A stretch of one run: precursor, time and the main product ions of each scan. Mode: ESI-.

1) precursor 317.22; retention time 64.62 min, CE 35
mass|Relative
237.21|3.43
271.19|3.12
273.08|3.27
299.25|100.00

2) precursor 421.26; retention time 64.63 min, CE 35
mass|Relative
144.95|24.37
302.88|35.13
339.32|26.66
357.41|100.00
375.04|56.20
376.99|21.73
384.15|38.92
385.06|38.89
386.17|91.41
403.28|25.68

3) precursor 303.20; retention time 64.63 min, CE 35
mass|Relative
285.22|100.00

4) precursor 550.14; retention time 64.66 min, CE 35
mass|Relative
219.89|61.62
454.27|100.00
460.44|14.14
473.17|11.40
496.22|8.79
512.06|8.09
514.09|53.91
531.52|9.95
532.27|10.77
549.78|9.26

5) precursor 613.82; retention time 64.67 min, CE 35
mass|Relative
423.06|37.43
481.72|36.25
517.29|52.83
522.16|26.78
551.61|24.08
556.78|29.00
565.83|41.50
568.33|59.47
577.61|42.72
595.27|100.00

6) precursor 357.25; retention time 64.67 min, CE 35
mass|Relative
199.09|3.36
285.31|6.76
297.27|4.24
311.02|5.01
313.13|7.65
314.25|3.56
321.19|6.64
323.40|10.01
339.24|100.00
341.24|16.36

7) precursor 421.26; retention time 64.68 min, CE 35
mass|Relative
325.39|24.58
357.44|38.92
363.25|15.49
371.30|52.88
375.09|33.35
385.15|48.54
386.29|100.00
391.11|17.91
402.98|38.60
415.38|19.98

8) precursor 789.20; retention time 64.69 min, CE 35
mass|Relative
419.34|41.11
453.47|34.01
681.03|41.28
701.55|100.00
712.90|25.51
743.46|60.45
749.15|28.08
761.58|66.21
770.98|23.57
773.36|72.46

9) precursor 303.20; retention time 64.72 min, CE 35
mass|Relative
241.29|3.35
285.20|100.00

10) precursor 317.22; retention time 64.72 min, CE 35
mass|Relative
221.12|3.26
272.97|5.17
299.23|100.00

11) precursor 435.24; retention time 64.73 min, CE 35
mass|Relative
305.25|37.04
353.39|60.74
369.13|44.87
371.16|43.92
373.20|37.16
399.17|100.00
400.06|74.90
416.98|81.25
417.72|94.43
419.43|38.84

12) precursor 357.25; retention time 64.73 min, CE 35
mass|Relative
229.15|5.71
257.16|6.26
295.03|5.23
310.88|19.32
313.15|13.28
321.10|4.90
323.38|5.91
339.28|100.00
340.22|6.62
341.42|14.81

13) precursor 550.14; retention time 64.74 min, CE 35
mass|Relative
221.83|93.16
404.97|15.48
455.86|51.12
456.46|45.04
498.39|28.96
506.14|21.36
507.29|16.89
514.20|20.26
516.25|100.00
534.33|15.60

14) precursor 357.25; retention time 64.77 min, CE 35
mass|Relative
257.21|5.51
271.23|5.03
310.98|10.44
313.13|11.58
321.15|3.84
323.36|4.40
339.21|100.00
340.06|3.34
341.28|15.75

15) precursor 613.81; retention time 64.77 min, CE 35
mass|Relative
322.61|35.13
443.27|39.72
545.49|56.93
566.92|100.00
567.93|68.99
569.68|45.87
571.05|28.10
595.37|80.52
596.15|23.58
603.85|25.95

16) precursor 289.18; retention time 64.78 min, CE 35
mass|Relative
271.17|100.00
273.25|3.79

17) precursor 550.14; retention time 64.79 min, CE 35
mass|Relative
203.91|35.50
221.64|92.33
454.18|30.03
456.35|79.64
480.16|19.46
506.01|18.43
507.80|44.70
514.00|64.65
515.94|100.00
534.04|33.23

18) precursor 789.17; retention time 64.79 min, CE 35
mass|Relative
283.96|20.25
420.35|19.15
628.73|16.63
701.55|100.00
702.58|35.74
708.73|14.66
731.45|38.79
742.74|16.60
750.52|15.89
789.24|12.77

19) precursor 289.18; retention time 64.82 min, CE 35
mass|Relative
271.19|100.00

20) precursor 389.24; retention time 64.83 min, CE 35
mass|Relative
171.18|9.74
275.18|21.42
289.05|13.16
292.94|10.55
331.26|12.54
343.05|47.00
344.96|15.19
353.33|21.53
371.29|100.00
373.42|13.72

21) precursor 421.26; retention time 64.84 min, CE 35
mass|Relative
325.17|24.54
349.29|23.24
353.02|23.21
357.35|21.73
375.09|55.32
376.98|25.56
384.12|53.81
385.25|17.82
386.30|100.00
403.18|49.61

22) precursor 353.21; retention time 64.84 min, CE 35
mass|Relative
149.14|4.13
259.21|19.26
267.86|4.04
291.23|6.05
307.13|8.77
309.33|10.71
316.17|8.46
317.53|11.43
335.31|100.00
337.19|23.43

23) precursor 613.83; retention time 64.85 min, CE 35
mass|Relative
450.36|40.43
511.18|30.32
517.83|38.11
528.39|76.12
545.27|33.03
560.63|27.44
567.53|100.00
585.54|38.84
595.55|30.27
596.35|49.51

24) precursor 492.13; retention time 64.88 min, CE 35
mass|Relative
407.12|8.74
444.24|3.62
445.39|29.10
446.47|13.39
454.27|42.80
455.53|16.69
456.34|100.00
473.25|6.61
473.87|3.32
474.54|3.99

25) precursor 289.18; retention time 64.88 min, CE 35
mass|Relative
271.15|100.00
273.17|3.80

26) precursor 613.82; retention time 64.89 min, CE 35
mass|Relative
518.02|41.09
523.44|29.27
546.23|29.91
555.40|67.68
569.14|100.00
570.50|55.52
576.50|70.07
578.17|40.60
595.16|50.98
595.91|35.33

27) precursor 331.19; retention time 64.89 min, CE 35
mass|Relative
216.97|5.31
235.00|14.92
269.31|3.40
286.94|3.64
295.26|18.65
297.10|3.62
313.31|100.00

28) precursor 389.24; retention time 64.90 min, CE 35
mass|Relative
259.31|13.61
289.28|25.39
292.89|17.11
331.00|12.63
339.37|12.24
343.36|11.07
344.29|19.37
353.18|23.72
371.26|100.00
372.11|10.25

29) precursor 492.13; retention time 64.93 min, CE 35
mass|Relative
445.36|20.34
446.42|11.38
454.23|35.55
455.18|7.34
456.22|100.00
457.33|3.16
474.11|3.70
475.37|3.20

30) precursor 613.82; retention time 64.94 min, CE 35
mass|Relative
441.20|19.90
492.48|25.29
517.18|40.21
546.28|45.34
558.67|20.42
567.30|41.36
574.90|21.68
594.60|52.44
595.49|100.00
597.11|25.66

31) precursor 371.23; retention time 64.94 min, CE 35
mass|Relative
311.26|5.75
317.00|3.20
325.17|10.31
327.16|8.50
335.17|6.94
337.47|3.27
339.36|4.05
353.23|100.00
353.91|3.27
355.30|6.15

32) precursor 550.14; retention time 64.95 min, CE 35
mass|Relative
221.88|48.56
455.38|18.91
456.38|69.34
460.10|17.32
505.43|14.88
506.11|19.51
513.96|23.33
516.11|100.00
533.44|27.32
542.35|17.63

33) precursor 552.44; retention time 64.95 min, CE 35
mass|Relative
203.77|23.79
221.87|74.66
369.38|11.55
456.33|100.00
463.67|15.09
509.45|22.17
514.13|31.98
515.98|66.75
534.20|40.65
538.43|16.33

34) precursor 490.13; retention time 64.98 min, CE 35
mass|Relative
443.41|4.36
452.22|4.55
454.20|100.00
472.25|4.20
472.93|3.01

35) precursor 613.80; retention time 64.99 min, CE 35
mass|Relative
497.71|100.00
504.67|46.88
511.97|50.29
513.73|45.95
516.19|80.13
528.20|82.03
568.17|66.65
577.89|40.36
595.61|78.27
596.38|64.26

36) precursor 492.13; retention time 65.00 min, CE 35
mass|Relative
433.20|3.47
445.54|23.05
446.65|3.38
454.24|34.25
455.55|9.58
456.21|100.00
473.82|5.07
483.96|3.69

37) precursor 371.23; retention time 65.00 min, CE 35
mass|Relative
199.21|3.42
229.31|3.27
277.37|3.92
309.34|4.14
325.24|12.70
327.14|9.17
335.33|11.02
337.28|3.81
353.33|100.00
355.40|3.50

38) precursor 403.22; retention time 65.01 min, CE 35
mass|Relative
289.47|25.56
317.33|24.35
339.40|28.17
341.53|29.03
357.11|67.43
358.10|29.30
359.06|38.26
365.23|28.74
367.27|39.14
385.10|100.00

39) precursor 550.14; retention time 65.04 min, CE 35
mass|Relative
201.84|24.56
219.90|39.75
294.07|10.03
454.13|100.00
476.28|12.22
512.12|12.82
514.13|79.74
532.33|15.34
540.09|7.06
541.49|11.33

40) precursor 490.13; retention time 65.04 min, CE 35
mass|Relative
443.92|10.58
452.26|6.47
454.21|100.00
472.12|4.48

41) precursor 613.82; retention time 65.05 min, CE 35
mass|Relative
333.15|18.48
461.99|22.36
495.14|20.47
515.33|24.69
567.47|62.35
568.24|28.59
569.33|29.20
576.81|18.23
590.18|30.37
595.72|100.00

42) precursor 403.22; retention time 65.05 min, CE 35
mass|Relative
275.06|17.33
289.06|19.42
339.28|41.99
343.21|21.39
357.14|85.06
359.88|34.57
365.17|50.05
367.02|18.62
385.29|100.00
403.08|28.69

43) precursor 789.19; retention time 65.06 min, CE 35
mass|Relative
283.45|26.83
419.35|23.45
458.33|23.32
603.85|14.65
636.88|21.13
667.55|14.65
681.23|20.81
701.46|100.00
702.45|35.62
770.70|37.45

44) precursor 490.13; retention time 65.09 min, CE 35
mass|Relative
444.39|3.73
445.26|3.80
446.55|4.17
452.14|5.67
454.21|100.00

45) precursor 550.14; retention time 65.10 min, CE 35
mass|Relative
201.78|22.97
219.96|41.99
401.90|9.36
453.51|14.66
454.23|100.00
460.11|11.80
513.39|26.44
514.40|42.41
533.47|6.85
541.24|7.48

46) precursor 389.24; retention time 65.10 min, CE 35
mass|Relative
261.42|13.15
299.16|10.42
321.83|10.27
331.14|7.64
343.00|26.34
347.02|8.35
352.83|11.87
354.33|11.90
371.23|100.00
372.16|13.46

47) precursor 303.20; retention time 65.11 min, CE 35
mass|Relative
285.16|100.00
287.29|4.18

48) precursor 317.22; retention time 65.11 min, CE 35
mass|Relative
273.01|3.97
299.24|100.00

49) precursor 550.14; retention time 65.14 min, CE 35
mass|Relative
201.87|16.83
219.89|68.46
436.01|5.77
454.22|100.00
504.05|9.48
505.33|5.74
514.17|64.50
531.85|9.11
533.20|6.60
541.15|26.07

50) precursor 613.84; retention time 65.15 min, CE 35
mass|Relative
369.51|39.06
477.55|43.09
497.37|49.07
547.07|44.70
554.28|37.01
556.17|71.48
568.11|76.66
577.53|35.89
583.70|100.00
595.44|87.30

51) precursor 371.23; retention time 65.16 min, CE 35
mass|Relative
233.32|3.78
275.12|3.05
309.01|3.43
311.34|7.40
325.23|4.74
327.26|6.75
335.24|13.10
353.27|100.00

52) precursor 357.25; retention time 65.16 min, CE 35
mass|Relative
229.18|3.31
285.23|3.41
311.11|15.91
312.54|3.98
313.30|5.48
322.24|4.77
323.31|6.81
339.28|100.00
341.30|9.14

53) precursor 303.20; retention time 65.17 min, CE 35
mass|Relative
285.31|100.00
287.16|3.58

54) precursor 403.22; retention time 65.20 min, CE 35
mass|Relative
219.07|14.94
247.14|14.93
289.18|25.81
303.42|15.86
357.34|39.79
366.38|25.93
367.22|48.02
385.02|100.00
385.68|23.73
397.44|17.31

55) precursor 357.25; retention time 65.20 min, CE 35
mass|Relative
257.27|4.32
294.88|4.13
297.21|4.11
311.19|14.15
313.36|4.49
315.16|4.24
321.23|3.27
323.41|10.14
339.36|100.00
341.29|14.26

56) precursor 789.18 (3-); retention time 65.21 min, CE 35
mass|Relative
1992.15|100.00
1996.21|14.78

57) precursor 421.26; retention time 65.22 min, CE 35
mass|Relative
325.21|47.22
331.02|38.38
341.28|64.99
357.43|54.25
375.19|60.30
377.58|97.27
385.16|63.77
386.28|100.00
403.07|42.07
404.98|54.15

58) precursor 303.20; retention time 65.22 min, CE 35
mass|Relative
285.24|100.00

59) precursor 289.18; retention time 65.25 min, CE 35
mass|Relative
271.18|100.00

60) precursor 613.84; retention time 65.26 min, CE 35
mass|Relative
470.03|36.28
501.42|26.86
516.26|24.91
543.38|30.88
552.20|27.81
566.98|27.71
568.04|23.86
569.29|60.35
577.84|100.00
595.93|50.78

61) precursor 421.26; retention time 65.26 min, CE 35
mass|Relative
317.03|18.51
325.38|8.34
339.40|15.42
357.27|19.70
359.40|10.51
375.10|45.07
385.22|32.15
386.16|54.88
403.16|100.00
404.65|11.71

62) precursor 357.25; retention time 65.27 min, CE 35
mass|Relative
185.23|4.53
295.14|3.95
311.09|4.46
313.27|6.60
321.10|5.93
321.96|9.80
323.35|11.76
339.26|100.00
341.17|19.02
342.17|4.23

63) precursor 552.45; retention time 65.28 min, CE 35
mass|Relative
221.88|69.14
405.13|8.62
415.09|8.99
422.74|8.33
456.29|100.00
506.21|17.92
514.00|66.31
515.36|11.11
516.14|43.19
534.22|15.98

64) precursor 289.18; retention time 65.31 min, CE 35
mass|Relative
271.21|100.00

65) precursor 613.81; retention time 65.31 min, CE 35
mass|Relative
314.06|33.98
328.99|38.94
461.17|32.40
467.98|35.74
521.28|80.03
539.99|60.89
566.69|33.86
567.63|100.00
568.76|93.31
583.91|35.28

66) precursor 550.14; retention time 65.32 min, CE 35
mass|Relative
219.83|17.18
221.87|51.27
405.19|16.43
423.84|12.52
456.21|100.00
484.49|16.17
514.23|23.93
516.18|87.01
533.99|16.50
536.83|17.82

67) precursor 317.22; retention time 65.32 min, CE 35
mass|Relative
271.06|3.75
273.07|4.42
299.23|100.00

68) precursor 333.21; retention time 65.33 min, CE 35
mass|Relative
255.15|8.06
271.11|13.51
287.14|5.87
289.04|3.76
297.19|13.23
314.52|5.25
315.27|100.00

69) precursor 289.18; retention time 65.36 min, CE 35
mass|Relative
271.22|100.00

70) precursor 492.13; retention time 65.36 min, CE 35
mass|Relative
445.32|20.46
446.27|12.11
448.42|3.68
453.46|6.42
454.23|39.16
456.08|100.00
457.11|3.38
473.67|4.10

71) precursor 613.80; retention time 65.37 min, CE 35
mass|Relative
187.06|25.02
556.42|18.95
566.53|25.71
567.50|19.13
568.46|29.54
569.63|23.94
578.37|21.53
595.39|100.00
596.12|50.39
604.78|26.83

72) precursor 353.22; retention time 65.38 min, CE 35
mass|Relative
256.95|3.81
259.24|7.24
293.31|4.26
307.35|6.92
315.24|3.82
318.04|3.44
323.71|4.37
335.27|100.00
336.20|6.16
337.41|15.45

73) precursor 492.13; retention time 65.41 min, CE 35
mass|Relative
378.38|3.16
445.48|27.83
446.43|11.83
454.19|33.64
456.25|100.00
462.92|7.05
474.13|7.14

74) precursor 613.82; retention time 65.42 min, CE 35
mass|Relative
225.07|31.93
517.38|70.95
521.49|58.15
530.35|37.57
532.41|39.38
567.01|86.96
568.17|59.72
576.31|37.55
577.23|100.00
596.41|70.17

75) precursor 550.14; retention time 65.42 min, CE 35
mass|Relative
203.65|7.87
221.89|68.16
393.56|12.17
450.42|5.98
455.18|9.07
456.32|100.00
473.32|8.19
514.18|30.37
516.08|74.90
534.52|7.75

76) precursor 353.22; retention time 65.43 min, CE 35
mass|Relative
238.80|5.70
259.24|5.28
309.20|13.00
317.21|7.40
318.12|3.01
319.39|3.22
335.27|100.00
337.11|13.10

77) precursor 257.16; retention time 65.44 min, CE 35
mass|Relative
93.03|6.97
151.28|7.34
195.19|6.93
197.28|17.82
211.05|12.22
213.20|78.47
221.21|7.57
229.23|7.87
239.24|100.00
241.10|50.24

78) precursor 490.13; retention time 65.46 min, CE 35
mass|Relative
417.14|4.65
454.20|100.00
455.21|7.19
471.97|8.31

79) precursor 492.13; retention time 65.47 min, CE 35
mass|Relative
407.06|3.03
445.30|14.43
446.30|11.44
454.26|44.63
455.15|14.99
456.17|100.00
473.73|5.44

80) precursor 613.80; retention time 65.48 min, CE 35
mass|Relative
407.99|17.97
423.30|21.25
457.23|22.06
515.46|29.52
567.16|44.26
569.34|45.14
578.10|23.07
592.17|22.97
595.31|26.68
596.14|100.00

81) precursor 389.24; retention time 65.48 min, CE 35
mass|Relative
261.22|12.08
275.20|13.95
289.47|13.32
292.97|29.59
343.04|50.10
345.28|19.98
353.28|18.29
361.57|11.37
371.26|100.00
372.44|21.01

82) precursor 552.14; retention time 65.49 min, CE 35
mass|Relative
203.64|20.01
219.84|14.64
221.91|52.00
455.25|13.48
456.34|44.90
484.51|15.12
509.10|13.09
514.21|29.54
515.89|100.00
533.22|15.61

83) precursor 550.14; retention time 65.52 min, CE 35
mass|Relative
201.93|18.60
219.87|94.09
422.19|8.97
440.21|10.35
453.71|30.20
454.33|81.35
504.01|22.49
512.11|14.33
514.16|100.00
532.17|10.72

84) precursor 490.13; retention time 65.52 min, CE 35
mass|Relative
394.06|3.98
443.55|3.88
445.57|3.71
454.27|100.00
455.39|7.17
471.80|4.22
472.92|6.35

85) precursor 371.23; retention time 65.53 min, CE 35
mass|Relative
285.58|3.64
309.32|6.50
313.18|5.10
325.12|11.37
327.21|3.51
333.22|3.49
335.08|3.34
353.25|100.00
355.24|6.20

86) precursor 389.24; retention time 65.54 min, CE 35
mass|Relative
187.04|9.39
247.22|9.30
261.15|9.03
289.32|15.26
303.49|9.36
309.39|13.57
343.15|35.99
345.23|22.19
353.25|39.36
371.31|100.00

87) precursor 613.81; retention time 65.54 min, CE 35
mass|Relative
288.95|28.69
311.13|88.09
544.88|59.77
549.90|69.14
566.85|32.10
568.09|64.06
569.49|44.46
578.32|33.98
596.65|100.00
605.53|42.29

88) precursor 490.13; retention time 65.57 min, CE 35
mass|Relative
443.87|5.92
454.27|100.00
455.27|6.52
472.04|6.07

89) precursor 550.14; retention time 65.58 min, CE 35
mass|Relative
201.97|25.51
219.83|74.95
454.23|87.79
475.73|12.38
503.96|21.67
513.72|47.17
514.36|100.00
530.79|16.88
532.10|18.66
540.41|10.70

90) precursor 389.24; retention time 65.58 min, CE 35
mass|Relative
162.81|6.89
289.34|13.66
293.52|6.12
299.36|7.69
343.03|16.82
350.92|7.65
353.13|22.62
371.19|100.00
372.10|22.44
379.39|7.69

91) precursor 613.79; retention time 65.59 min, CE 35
mass|Relative
257.91|26.95
314.75|29.32
335.27|23.78
518.23|29.49
531.75|32.64
551.95|100.00
566.83|18.49
568.00|28.93
594.90|51.71
595.68|89.16

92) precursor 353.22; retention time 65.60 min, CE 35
mass|Relative
241.70|3.17
259.25|16.00
295.14|3.52
306.91|3.72
309.30|13.00
317.13|3.06
318.18|3.12
319.14|3.79
335.30|100.00
337.18|11.44

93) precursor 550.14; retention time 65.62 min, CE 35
mass|Relative
201.91|29.76
219.89|62.55
454.27|100.00
476.13|6.52
496.07|7.48
503.96|11.88
506.12|11.32
511.96|23.71
514.15|42.16
532.03|13.71

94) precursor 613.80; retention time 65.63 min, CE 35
mass|Relative
335.23|26.86
478.43|42.09
525.38|44.41
567.23|76.76
567.96|32.32
569.06|45.58
578.08|82.08
595.23|100.00
596.42|52.20
603.80|38.43

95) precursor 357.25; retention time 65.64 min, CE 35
mass|Relative
215.09|5.04
243.21|8.66
289.19|6.17
311.09|23.30
312.36|5.84
313.23|16.63
322.11|5.64
323.26|9.70
339.25|100.00
341.24|25.34

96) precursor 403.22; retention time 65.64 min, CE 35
mass|Relative
233.31|13.17
275.24|13.11
305.16|12.45
317.84|14.38
323.40|16.47
357.27|52.10
359.26|15.58
366.37|17.53
367.21|26.88
385.27|100.00

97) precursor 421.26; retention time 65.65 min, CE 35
mass|Relative
191.18|19.45
325.40|41.31
339.32|45.48
357.23|81.45
375.04|31.35
384.63|44.51
385.38|31.27
386.31|100.00
390.40|20.41
403.16|71.78

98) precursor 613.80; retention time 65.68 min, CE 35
mass|Relative
503.32|37.50
511.43|34.94
529.16|34.79
535.48|75.44
559.53|42.53
567.35|65.38
577.36|35.89
578.26|90.28
595.29|100.00
596.23|94.29

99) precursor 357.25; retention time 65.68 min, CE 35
mass|Relative
261.06|3.84
271.16|3.87
297.31|10.29
311.02|8.99
313.08|8.34
314.22|5.68
323.29|6.14
339.27|100.00
340.22|3.96
341.35|13.96

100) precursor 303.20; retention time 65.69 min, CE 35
mass|Relative
285.24|100.00
287.22|4.72

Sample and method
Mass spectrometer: LTQ-FT (Thermo Fisher Scientific)
This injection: blank or medium control
Project: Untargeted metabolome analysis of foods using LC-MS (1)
